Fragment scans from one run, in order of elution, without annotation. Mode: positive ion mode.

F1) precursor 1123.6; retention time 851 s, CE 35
m/z, RA
994.6, 73
995.7, 48
1038.6, 40
1065.7, 999
1066.6, 656
1067.7, 222
1095.6, 39
1105.7, 246
1106.6, 165
1107.6, 51

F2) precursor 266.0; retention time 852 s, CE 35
m/z, RA
184.0, 24
219.9, 40
249.0, 999

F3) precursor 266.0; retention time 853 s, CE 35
m/z, RA
220.1, 22
249.0, 999

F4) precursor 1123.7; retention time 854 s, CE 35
m/z, RA
994.6, 88
995.6, 55
1037.6, 42
1065.6, 999
1066.6, 662
1067.6, 204
1095.6, 48
1105.6, 230
1106.6, 148
1107.7, 53

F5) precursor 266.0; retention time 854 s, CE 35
m/z, RA
249.1, 999

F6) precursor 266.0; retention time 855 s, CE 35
m/z, RA
249.0, 999

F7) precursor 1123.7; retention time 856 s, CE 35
m/z, RA
994.6, 71
995.6, 52
1037.6, 36
1065.6, 999
1066.6, 638
1067.7, 206
1095.6, 41
1105.6, 223
1106.6, 154
1107.7, 59

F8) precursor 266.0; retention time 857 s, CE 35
m/z, RA
183.9, 21
249.1, 999

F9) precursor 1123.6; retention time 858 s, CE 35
m/z, RA
994.6, 77
995.7, 40
1037.6, 33
1065.6, 999
1066.6, 631
1067.6, 166
1095.6, 29
1105.6, 243
1106.7, 156
1107.7, 52

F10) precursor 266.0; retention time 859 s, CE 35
m/z, RA
249.0, 999

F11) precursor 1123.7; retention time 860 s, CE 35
m/z, RA
994.6, 70
995.7, 54
1037.6, 31
1065.6, 999
1066.6, 528
1067.7, 192
1095.6, 37
1105.7, 237
1106.7, 139
1107.8, 36

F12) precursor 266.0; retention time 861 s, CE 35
m/z, RA
249.1, 999

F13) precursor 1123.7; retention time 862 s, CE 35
m/z, RA
994.6, 72
995.6, 38
1037.6, 32
1065.7, 999
1066.7, 611
1067.7, 178
1095.7, 33
1105.7, 222
1106.7, 153
1107.8, 55

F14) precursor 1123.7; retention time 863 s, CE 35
m/z, RA
994.5, 62
995.5, 47
1037.7, 37
1065.6, 999
1066.6, 624
1067.7, 195
1095.6, 38
1105.6, 239
1106.7, 161
1107.8, 62

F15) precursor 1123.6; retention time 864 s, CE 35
m/z, RA
994.6, 72
995.7, 40
1037.6, 32
1065.6, 999
1066.6, 608
1067.6, 177
1095.6, 27
1105.6, 230
1106.6, 165
1107.6, 67

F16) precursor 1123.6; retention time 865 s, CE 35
m/z, RA
994.5, 58
995.6, 49
1038.7, 41
1065.6, 999
1066.6, 612
1067.8, 177
1095.7, 32
1105.7, 239
1106.7, 159
1107.8, 45

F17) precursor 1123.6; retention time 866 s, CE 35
m/z, RA
994.6, 82
995.6, 39
1037.6, 29
1065.7, 999
1066.7, 557
1067.6, 165
1096.7, 32
1105.7, 247
1106.7, 126
1107.6, 51

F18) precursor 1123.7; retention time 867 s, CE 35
m/z, RA
863.6, 32
994.6, 55
995.6, 53
1037.7, 34
1065.6, 999
1066.6, 600
1067.6, 195
1105.7, 219
1106.7, 147
1107.6, 59

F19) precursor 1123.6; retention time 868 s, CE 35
m/z, RA
994.6, 92
995.6, 55
1037.7, 39
1065.6, 999
1066.6, 700
1067.6, 203
1095.6, 49
1105.6, 271
1106.6, 190
1107.7, 49

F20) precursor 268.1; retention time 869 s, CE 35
m/z, RA
136.0, 999
137.0, 72

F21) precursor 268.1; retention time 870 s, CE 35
m/z, RA
136.0, 999
137.1, 71

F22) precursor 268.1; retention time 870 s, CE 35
m/z, RA
136.0, 999
137.0, 70

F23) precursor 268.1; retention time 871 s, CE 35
m/z, RA
136.0, 999
137.1, 81

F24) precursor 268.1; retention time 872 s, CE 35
m/z, RA
136.0, 999
137.0, 66

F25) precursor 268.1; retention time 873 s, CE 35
m/z, RA
136.0, 999
137.1, 60

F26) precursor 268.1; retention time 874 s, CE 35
m/z, RA
136.0, 999
137.1, 59

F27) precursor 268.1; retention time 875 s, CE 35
m/z, RA
136.0, 999
137.0, 59

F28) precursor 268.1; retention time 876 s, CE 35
m/z, RA
136.0, 999
137.0, 58

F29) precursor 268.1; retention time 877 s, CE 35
m/z, RA
136.0, 999
137.0, 51

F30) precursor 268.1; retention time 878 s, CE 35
m/z, RA
136.0, 999
137.1, 60
250.1, 22

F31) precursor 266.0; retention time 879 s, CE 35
m/z, RA
249.1, 999

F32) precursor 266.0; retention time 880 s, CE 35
m/z, RA
249.1, 999

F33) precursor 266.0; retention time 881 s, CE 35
m/z, RA
249.1, 999

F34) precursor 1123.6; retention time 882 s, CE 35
m/z, RA
994.6, 62
995.6, 40
1037.6, 34
1065.6, 999
1066.6, 579
1067.6, 167
1095.7, 37
1105.6, 235
1106.7, 152
1107.6, 40

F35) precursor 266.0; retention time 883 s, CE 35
m/z, RA
249.1, 999

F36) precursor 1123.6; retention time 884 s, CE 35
m/z, RA
994.6, 74
995.6, 53
1037.6, 34
1065.6, 999
1066.7, 545
1067.8, 160
1095.6, 33
1105.7, 217
1106.7, 147
1107.7, 41

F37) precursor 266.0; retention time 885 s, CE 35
m/z, RA
249.2, 999

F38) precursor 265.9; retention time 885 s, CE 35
m/z, RA
249.0, 999

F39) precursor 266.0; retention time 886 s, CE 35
m/z, RA
249.0, 999

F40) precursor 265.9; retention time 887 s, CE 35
m/z, RA
249.0, 999

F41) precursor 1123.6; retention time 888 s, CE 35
m/z, RA
994.6, 67
995.6, 33
1037.7, 44
1065.7, 999
1066.7, 584
1067.7, 188
1095.7, 32
1105.6, 219
1106.7, 154
1107.6, 42

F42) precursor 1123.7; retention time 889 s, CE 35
m/z, RA
994.5, 78
995.6, 59
1065.6, 999
1066.6, 610
1067.6, 185
1095.6, 38
1096.7, 31
1105.6, 260
1106.6, 149
1107.8, 77

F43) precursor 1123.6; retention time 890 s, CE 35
m/z, RA
994.6, 66
995.6, 48
1037.6, 45
1065.6, 999
1066.6, 628
1067.7, 175
1095.5, 49
1105.6, 223
1106.7, 157
1107.8, 55

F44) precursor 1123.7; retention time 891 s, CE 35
m/z, RA
863.4, 29
994.6, 75
995.6, 35
1037.6, 39
1065.6, 999
1066.6, 610
1067.7, 208
1105.7, 256
1106.6, 146
1107.7, 45

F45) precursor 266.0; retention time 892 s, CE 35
m/z, RA
249.1, 999

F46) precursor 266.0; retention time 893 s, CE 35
m/z, RA
249.1, 999

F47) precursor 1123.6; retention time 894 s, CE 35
m/z, RA
863.4, 30
994.6, 50
1037.6, 32
1038.7, 30
1065.6, 999
1066.6, 644
1067.7, 190
1105.6, 219
1106.7, 178
1107.7, 51

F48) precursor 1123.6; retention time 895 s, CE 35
m/z, RA
994.5, 77
995.6, 45
1037.6, 32
1065.6, 999
1066.6, 609
1067.7, 178
1095.7, 38
1105.7, 230
1106.6, 146
1107.7, 59

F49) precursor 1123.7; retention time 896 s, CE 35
m/z, RA
994.6, 65
995.6, 42
1037.7, 34
1065.7, 999
1066.6, 593
1067.6, 185
1095.6, 38
1105.7, 245
1106.7, 150
1107.6, 49

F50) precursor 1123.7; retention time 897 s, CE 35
m/z, RA
994.6, 73
995.6, 58
1037.6, 37
1065.6, 999
1066.6, 656
1067.6, 177
1095.6, 35
1105.6, 236
1106.6, 154
1107.7, 62

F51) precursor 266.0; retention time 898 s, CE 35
m/z, RA
249.0, 999

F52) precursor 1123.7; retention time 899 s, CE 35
m/z, RA
994.6, 66
995.6, 51
1037.7, 39
1065.6, 999
1066.7, 608
1067.8, 146
1095.5, 38
1105.7, 202
1106.6, 134
1107.7, 49

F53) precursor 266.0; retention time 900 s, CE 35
m/z, RA
249.0, 999

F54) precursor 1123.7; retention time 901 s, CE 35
m/z, RA
994.5, 89
995.6, 35
1037.7, 45
1065.6, 999
1066.6, 695
1067.7, 200
1095.8, 35
1105.7, 253
1106.6, 147
1107.7, 64

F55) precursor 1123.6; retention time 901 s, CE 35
m/z, RA
994.6, 77
995.7, 51
1037.6, 40
1065.7, 999
1066.6, 599
1067.6, 184
1095.6, 35
1105.7, 246
1106.6, 153
1107.6, 57

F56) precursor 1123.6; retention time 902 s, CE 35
m/z, RA
994.5, 72
995.6, 41
1037.7, 35
1065.6, 999
1066.6, 578
1067.7, 169
1095.7, 35
1105.6, 246
1106.7, 127
1107.7, 58

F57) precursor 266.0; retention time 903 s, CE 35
m/z, RA
249.0, 999

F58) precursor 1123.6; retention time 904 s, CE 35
m/z, RA
994.6, 67
995.6, 44
1037.7, 41
1065.6, 999
1066.7, 549
1067.7, 170
1095.6, 27
1105.6, 222
1106.7, 138
1107.6, 53

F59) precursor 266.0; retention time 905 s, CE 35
m/z, RA
249.1, 999

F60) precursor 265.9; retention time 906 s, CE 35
m/z, RA
249.1, 999

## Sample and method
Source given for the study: Lotus japonicus
Mass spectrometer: LTQ-FT (Thermo Fisher Scientific)
Run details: ecotype: MG-20; tissue: stem; organism: Lotus japonicus
Title: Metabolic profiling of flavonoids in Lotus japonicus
